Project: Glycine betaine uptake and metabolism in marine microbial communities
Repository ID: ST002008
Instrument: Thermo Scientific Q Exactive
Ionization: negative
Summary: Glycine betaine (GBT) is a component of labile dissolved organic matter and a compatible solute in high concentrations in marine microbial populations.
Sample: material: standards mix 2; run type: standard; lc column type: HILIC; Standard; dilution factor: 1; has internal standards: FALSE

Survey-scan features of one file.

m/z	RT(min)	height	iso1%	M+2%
238.9486	9.71	1.9e5	-	-
172.9762	9.71	1.6e5	-	-
114.9351	9.72	3.2e5	-	-
89.0233	9.72	1.6e5	-	-
198.9557	9.72	1.5e5	-	-
99.9247	9.74	6.1e5	-	-
122.9679	9.74	5.5e5	-	-
117.9276	9.74	3.5e5	-	-
194.9056	9.74	2.1e5	-	-
249.9703	9.74	1.5e5	-	-
91.0291	9.75	4.5e5	-	-
82.0399	9.75	3.1e5	-	-
186.0780	9.75	2.4e5	-	-
61.9985	9.75	2.1e5	-	-
107.0434	9.75	1.8e5	-	-
124.0507	9.75	1.5e5	-	-
189.0773	9.75	1.0e5	-	-
61.0170	9.77	5.7e5	-	-
112.9982	9.77	2.1e5	-	-
280.9058	9.77	1.8e5	-	-
102.0549	9.77	1.8e5	-	-
133.0510	9.77	1.6e5	-	-
95.0240	9.77	1.2e5	-	-
164.0346	9.77	9.8e4	-	-
222.9148	9.79	1.8e5	-	-
186.1131	9.80	4.8e5	-	-
230.1034	9.80	4.7e5	-	-
114.5470	9.80	1.7e5	-	-
215.0740	9.80	1.5e5	-	-
140.9647	9.82	3.6e5	-	-
148.9611	9.82	2.7e5	-	-
60.9737	9.82	2.0e5	-	-
60.9670	9.83	4.4e5	-	-
142.0864	9.83	3.5e5	-	-
137.9396	9.83	1.2e5	-	-
114.9352	9.85	3.1e5	-	-
199.1700	9.85	2.0e5	-	-
80.0106	9.85	1.9e5	-	-
214.0808	9.85	1.2e5	-	-
61.0270	9.87	3.2e5	-	-
72.0080	9.87	1.5e5	-	-
102.0267	9.90	5.1e5	-	-
287.0778	9.90	2.7e5	-	-
61.0102	9.90	1.9e5	-	-
143.0705	9.90	9.9e4	-	-
87.0076	9.94	1.6e5	-	-
172.0067	9.94	1.4e5	-	-
215.0349	9.94	1.2e5	-	-
181.0590	9.97	2.7e5	-	-
221.0393	9.97	2.0e5	-	-
362.1573	9.97	2.0e5	-	-
203.0410	9.97	1.3e5	-	-
128.0342	9.98	7.7e4	-	-
130.0402	10.00	4.0e5	-	-
226.0444	10.00	1.3e5	-	-
103.0276	10.00	1.2e5	-	-
197.0240	10.01	1.1e5	-	-
138.0188	10.01	9.6e4	-	-
131.0354	10.03	3.1e5	-	-
237.0171	10.03	1.3e5	-	-
99.9247	10.03	1.1e5	-	-
181.0464	10.04	6.0e5	-	-
129.0548	10.04	1.5e5	-	-
88.0029	10.06	1.8e5	-	-
305.1116	10.06	1.7e5	-	-
199.1700	10.06	1.2e5	-	-
61.0268	10.07	2.8e5	-	-
341.1095	10.07	2.1e5	-	-
228.0048	10.07	1.4e5	-	-
279.0302	10.07	1.0e5	-	-
97.0397	10.07	9.8e4	-	-
107.9331	10.09	1.3e5	-	-
61.0169	10.10	5.5e5	-	-
395.1676	10.10	4.6e5	-	-
114.9352	10.10	3.4e5	-	-
213.0731	10.10	1.5e5	-	-
150.0665	10.12	2.9e5	-	-
118.0401	10.12	2.7e5	-	-
121.0285	10.13	4.2e5	-	-
76.9688	10.13	1.1e5	-	-
146.0238	10.13	7.4e4	-	-
92.0243	10.15	6.8e5	-	-
82.0399	10.15	4.7e5	-	-
148.0508	10.15	4.4e5	-	-
136.0507	10.15	4.0e5	-	-
186.0780	10.15	4.0e5	-	-
123.0554	10.15	3.3e5	-	-
105.0447	10.15	3.0e5	-	-
159.0667	10.15	2.9e5	-	-
107.0240	10.15	2.8e5	-	-
95.0240	10.15	2.8e5	-	-
81.0446	10.15	2.6e5	-	-
124.0506	10.15	2.3e5	-	-
189.0774	10.15	2.0e5	-	-
177.0775	10.15	2.0e5	-	-
63.9995	10.15	1.8e5	-	-
173.0820	10.15	1.6e5	-	-
114.0186	10.15	1.6e5	-	-
172.9762	10.16	1.4e5	-	-
96.0557	10.20	8.7e4	-	-
275.0753	10.21	3.1e5	-	-
60.9670	10.24	3.8e5	-	-
316.0890	10.24	3.4e5	-	-
114.9352	10.24	3.3e5	-	-
304.1042	10.24	3.2e5	-	-
275.0627	10.24	2.1e5	-	-
164.0346	10.24	1.3e5	-	-
199.1699	10.25	1.4e5	-	-
284.2681	10.29	1.7e5	-	-
322.1149	10.30	2.2e5	-	-
423.1627	10.30	2.1e5	-	-
228.0083	10.30	1.8e5	-	-
130.0401	10.32	2.6e5	-	-
133.0510	10.32	2.1e5	-	-
202.0722	10.32	1.9e5	-	-
287.0777	10.32	1.7e5	-	-
184.0068	10.32	1.2e5	-	-
216.1239	10.33	4.6e5	-	-
76.9689	10.33	1.4e5	-	-
63.9995	10.35	1.4e5	-	-
61.0170	10.38	6.7e5	-	-
486.1585	10.38	3.8e5	-	-
60.9571	10.38	2.4e5	-	-
260.1142	10.38	1.2e5	-	-
143.0704	10.39	1.0e5	-	-
60.9672	10.41	5.3e5	-	-
138.0664	10.42	1.3e5	-	-
125.0347	10.42	1.2e5	-	-
786.1562	10.44	1.7e5	-	-
91.0291	10.45	6.9e5	-	-
65.0134	10.45	6.0e5	-	-
92.0243	10.45	5.7e5	-	-
148.0508	10.45	5.2e5	-	-
68.0130	10.45	4.7e5	-	-
157.0506	10.45	4.4e5	-	-
134.0351	10.45	4.1e5	-	-
131.0353	10.45	3.8e5	-	-
122.0349	10.45	3.8e5	-	-
82.0287	10.45	3.7e5	-	-
111.0554	10.45	3.5e5	-	-
118.0400	10.45	3.3e5	-	-
105.0446	10.45	3.2e5	-	-
110.0348	10.45	3.0e5	-	-
186.0780	10.45	2.8e5	-	-
124.0506	10.45	2.8e5	-	-
162.0666	10.45	2.4e5	-	-
175.0617	10.45	2.3e5	-	-
97.0396	10.45	2.2e5	-	-
161.0453	10.45	1.4e5	-	-
113.0597	10.45	1.1e5	-	-
121.0285	10.48	3.8e5	-	-
139.9598	10.48	3.4e5	-	-
785.1534	10.50	3.9e5	-	-
103.9978	10.50	3.7e5	-	-
243.0361	10.51	2.4e5	-	-
266.0521	10.51	1.2e5	-	-
384.0207	10.51	1.2e5	-	-
283.0289	10.53	1.9e5	-	-
302.9817	10.53	1.6e5	-	-
137.9396	10.53	1.3e5	-	-
366.0225	10.54	1.4e5	-	-
259.0139	10.54	1.1e5	-	-
121.0509	10.56	5.2e5	-	-
130.0401	10.56	5.1e5	-	-
163.0618	10.56	4.4e5	-	-
120.0557	10.56	4.4e5	-	-
157.0509	10.56	4.4e5	-	-
171.0669	10.56	4.3e5	-	-
159.0668	10.56	3.4e5	-	-
187.0612	10.56	1.7e5	-	-
60.9735	10.57	1.4e5	-	-
225.0379	10.59	3.5e5	-	-
171.5159	10.59	1.9e5	-	-
237.1243	10.59	1.3e5	-	-
227.0449	10.60	4.2e5	-	-
88.0392	10.60	2.4e5	-	-
61.0106	10.60	1.4e5	-	-
105.9348	10.62	6.3e5	-	-
339.9047	10.62	6.1e5	-	-
249.9702	10.62	1.5e5	-	-
61.0270	10.63	3.6e5	-	-
107.9331	10.63	1.6e5	-	-
322.1146	10.63	1.4e5	-	-
121.0285	10.65	4.3e5	-	-
228.0035	10.65	1.8e5	-	-
129.0911	10.65	1.7e5	-	-
138.0188	10.65	1.5e5	-	-
486.1586	10.68	1.4e5	-	-
60.9666	10.70	4.0e5	-	-
210.0593	10.70	1.3e5	-	-
129.0547	10.70	1.1e5	-	-
60.9566	10.71	3.4e5	-	-
213.0731	10.71	1.6e5	-	-
189.0765	10.73	5.1e5	-	-
222.9147	10.73	1.8e5	-	-
217.0716	10.74	2.4e5	-	-
137.9394	10.74	1.6e5	-	-
206.9521	10.76	2.1e5	-	-
112.9982	10.76	1.4e5	-	-
132.9834	10.77	4.0e5	-	-
